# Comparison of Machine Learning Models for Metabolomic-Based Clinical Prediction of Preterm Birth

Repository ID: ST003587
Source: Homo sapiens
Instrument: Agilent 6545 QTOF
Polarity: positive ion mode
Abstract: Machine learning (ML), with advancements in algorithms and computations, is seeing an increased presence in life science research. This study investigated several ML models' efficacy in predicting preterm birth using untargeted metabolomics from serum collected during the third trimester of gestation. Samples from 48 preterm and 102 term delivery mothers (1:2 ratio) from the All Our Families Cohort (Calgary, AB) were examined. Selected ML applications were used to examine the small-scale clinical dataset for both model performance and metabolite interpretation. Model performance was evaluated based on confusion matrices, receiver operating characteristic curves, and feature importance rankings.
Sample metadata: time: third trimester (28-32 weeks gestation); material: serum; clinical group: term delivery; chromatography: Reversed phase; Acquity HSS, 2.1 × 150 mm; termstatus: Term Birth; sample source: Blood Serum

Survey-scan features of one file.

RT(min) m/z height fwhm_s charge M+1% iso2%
9.68 293.151 6.6e2 3 - - -
9.68 428.285 6.9e2 9 - - -
9.68 271.136 5.0e2 4 - - -
9.69 578.363 1.8e3 16 - - -
9.70 575.885 9.0e2 13 2 62 -
9.71 610.308 2.9e3 5 1 27 -
9.71 287.633 2.0e3 5 - - -
9.71 590.320 1.9e3 4 1 28 -
9.71 287.131 1.7e3 6 - - -
9.71 627.298 1.7e3 5 1 29 -
9.71 578.864 1.2e3 13 - - -
9.71 855.563 1.1e3 11 1 45 -
9.71 200.201 1.0e3 4 - - -
9.71 548.299 9.4e2 4 2 66 -
9.71 271.657 5.2e2 6 - - -
9.71 281.643 5.0e2 6 - - -
9.71 568.337 2.2e3 5 1 29 -
9.71 801.986 2.1e3 3 2 95 -
9.71 604.290 1.4e3 6 1 30 -
9.71 289.632 1.2e3 6 2 35 -
9.71 546.796 9.3e2 3 2 94 -
9.71 619.255 6.6e2 6 - - -
9.71 621.280 4.5e2 7 - - -
9.72 288.633 2.5e3 6 2 34 -
9.72 558.293 1.5e3 4 1 44 23
9.72 798.977 8.9e2 3 2 88 -
9.72 600.279 8.8e2 5 - - -
9.72 550.302 7.0e2 3 2 62 -
9.72 564.304 4.6e2 5 - - -
9.73 813.986 6.8e2 3 2 88 -
9.73 811.537 2.2e3 11 - - -
9.73 806.581 4.8e2 11 - - -
9.74 551.312 1.3e3 4 2 56 -
9.74 288.134 4.7e2 6 - - -
9.74 579.365 4.6e2 15 - - -
9.74 972.575 8.7e2 3 1 47 -
9.74 325.670 4.6e2 5 - - -
9.75 299.218 5.2e2 5 - - -
9.75 305.136 4.9e2 4 - - -
9.75 291.647 2.9e3 5 2 28 -
9.75 406.272 4.8e2 14 - - -
9.76 812.540 8.8e2 8 - - -
9.76 415.287 6.2e2 11 - - -
9.77 368.194 7.5e2 4 - - -
9.78 140.068 1.6e3 6 - - -
9.78 255.175 6.3e2 5 - - -
9.78 219.196 1.6e3 4 - - -
9.78 326.377 9.9e2 5 - - -
9.78 557.353 5.2e2 16 - - -
9.78 149.024 4.9e2 4 - - -
9.79 553.872 1.1e3 12 2 59 -
9.79 291.193 1.0e3 6 - - -
9.79 339.192 8.1e2 4 - - -
9.79 236.222 7.3e2 4 - - -
9.79 307.166 1.7e3 4 1 20 -
9.80 414.786 1.2e3 14 - - -
9.80 325.177 9.6e2 4 - - -
9.80 327.214 8.8e2 4 - - -
9.80 273.110 3.0e3 4 1 17 -
9.80 417.765 1.8e3 13 2 35 -
9.80 363.178 4.5e2 2 - - -
9.81 556.350 2.6e3 13 - - -
9.81 528.409 1.0e3 8 - - -
9.81 454.291 9.6e2 3 1 32 -
9.81 352.199 6.9e2 4 - - -
9.81 471.288 4.9e2 11 - - -
9.81 274.273 4.6e2 113 - - -
9.82 534.366 1.6e3 10 - - -
9.82 89.008 5.2e2 24 - - -
9.83 556.851 1.5e3 12 - - -
9.83 531.859 1.5e3 12 2 58 -
9.83 347.161 8.7e2 5 - - -
9.83 767.511 3.3e3 12 1 37 -
9.83 762.555 6.8e2 13 - - -
9.83 396.253 4.8e2 9 - - -
9.84 279.195 1.9e3 4 1 20 -
9.84 202.591 6.2e2 4 - - -
9.84 295.189 5.5e2 5 - - -
9.84 437.192 6.2e2 7 - - -
9.85 391.163 1.0e3 4 - - -
9.85 737.500 1.9e3 8 - - -
9.86 392.773 7.3e2 10 - - -
9.86 115.964 1.7e3 231 - - -
9.86 263.198 1.1e3 5 - - -
9.86 673.422 6.7e2 13 - - -
9.87 738.504 6.1e2 9 - - -
9.89 535.339 7.5e2 13 - - -
9.89 519.324 1.2e3 6 - - -
9.90 339.213 2.0e3 4 1 16 -
9.90 509.846 2.0e3 12 2 47 -
9.91 267.647 3.0e3 4 2 29 -
9.91 673.924 4.7e2 11 - - -
9.92 512.825 2.4e3 12 - - -
9.92 501.333 8.1e2 11 - - -
9.92 651.911 7.3e2 11 - - -
9.93 373.237 1.1e3 5 - - -
9.93 648.931 5.3e2 13 - - -
9.94 197.593 1.1e3 4 - - -
9.94 381.224 9.2e2 7 - - -
9.94 317.208 6.3e2 8 - - -
9.94 339.192 4.8e2 4 - - -
9.94 275.161 4.8e2 4 - - -
9.95 724.488 1.8e3 10 1 22 -
9.95 337.176 5.6e2 3 - - -
9.95 402.122 5.5e2 3 - - -
9.95 315.194 2.2e3 4 1 19 -
9.95 218.106 1.1e3 4 - - -
9.95 177.080 6.1e2 4 - - -
9.95 236.096 5.9e2 4 - - -
9.95 333.202 4.9e2 14 - - -
9.96 368.218 9.3e2 4 1 34 -
9.96 350.167 7.8e2 3 - - -
9.96 619.304 5.4e2 3 - - -
9.96 641.287 5.1e2 2 - - -
9.96 274.180 2.5e3 4 - - -
9.96 349.168 1.9e3 3 2 42 -
9.96 400.125 1.7e3 3 1 19 -
9.96 332.138 1.5e3 4 - - -
9.96 718.529 1.0e3 10 - - -
9.96 421.745 7.5e2 4 2 58 -
9.96 484.383 5.0e2 9 - - -
9.96 253.143 5.0e2 6 - - -
9.97 249.184 3.4e3 4 1 18 -
9.97 206.101 3.0e3 4 2 26 -
9.97 161.096 2.7e3 4 1 14 -
9.97 670.314 2.1e3 3 1 38 -
9.97 449.148 1.0e3 5 - - -
9.97 297.240 6.6e2 5 - - -
9.97 639.385 5.8e2 4 - - -
9.97 390.096 5.1e2 2 - - -
9.97 451.265 4.8e2 5 - - -
9.97 293.173 4.7e2 6 - - -
9.97 328.179 3.2e3 4 2 36 -
9.97 194.593 3.1e3 5 2 31 -
9.97 215.106 3.1e3 5 2 26 -
9.97 393.158 3.0e3 4 1 20 -
9.97 332.221 2.8e3 4 1 26 -
9.97 209.117 1.3e3 4 - - -
9.97 237.111 9.7e2 4 - - -
9.97 345.166 8.0e2 3 - - -
9.97 221.117 7.5e2 5 - - -
9.97 408.122 6.4e2 5 - - -
9.97 482.753 5.6e2 3 2 72 -
9.97 410.147 5.3e2 4 - - -
9.97 310.668 4.9e2 3 - - -
9.97 957.630 4.9e2 11 - - -
9.98 269.138 1.4e3 3 - - -
9.98 651.409 1.0e3 13 - - -
9.98 165.054 8.6e2 5 - - -
9.98 363.156 8.4e2 4 - - -
9.98 546.354 7.7e2 5 - - -
9.99 370.258 2.5e3 4 1 24 -
9.99 101.950 6.9e2 11 - - -
9.99 203.107 6.7e2 5 - - -
9.99 142.976 6.6e2 18 - - -
9.99 671.374 5.9e2 3 - - -
9.99 107.966 4.6e2 16 - - -
9.99 359.218 7.2e2 5 - - -
10.00 279.231 5.3e2 5 - - -
10.00 629.397 1.5e3 12 1 27 -
10.00 319.187 6.1e2 4 - - -
10.01 488.335 1.2e3 11 - - -
10.01 351.214 1.1e3 7 - - -
10.01 627.420 4.9e2 11 - - -
10.02 357.201 8.4e2 3 - - -
10.02 277.216 6.7e2 4 - - -
10.02 351.182 6.4e2 4 - - -
10.02 269.208 6.1e2 14 - - -
10.02 295.225 5.4e2 5 - - -
10.02 305.208 9.5e2 10 - - -
10.02 369.203 8.6e2 4 - - -
10.02 400.722 7.5e2 4 2 49 -
10.03 476.274 2.8e3 4 1 18 -
10.03 495.292 8.7e2 3 - - -
10.03 626.919 6.6e2 13 - - -
10.04 479.319 6.9e2 13 2 60 -
10.04 246.623 9.0e2 5 - - -
10.05 487.833 2.2e3 12 1 15 -
10.05 157.083 7.3e2 18 - - -
10.05 607.885 1.3e3 11 2 46 -
10.05 629.898 1.0e3 11 - - -
10.05 605.407 5.8e2 14 - - -
10.05 345.203 4.8e2 4 - - -
10.06 327.192 1.8e3 6 1 21 -
10.06 261.182 6.8e2 8 - - -
10.06 429.142 5.2e2 4 - - -
10.06 505.310 4.7e2 13 - - -
10.06 255.193 4.8e2 3 - - -
10.07 607.384 2.2e3 13 1 27 -
10.07 604.906 8.2e2 14 - - -
10.07 465.820 2.2e3 12 - - -
10.07 202.591 5.9e2 3 - - -
10.07 279.194 4.7e2 5 - - -
10.08 457.306 6.4e2 13 - - -
10.08 339.192 6.1e2 5 - - -
10.09 469.300 9.4e2 10 - - -
10.09 329.208 7.0e2 5 - - -
10.10 466.321 1.1e3 13 2 36 -
10.10 674.503 9.4e2 11 - - -
10.12 515.312 2.5e3 4 2 62 -
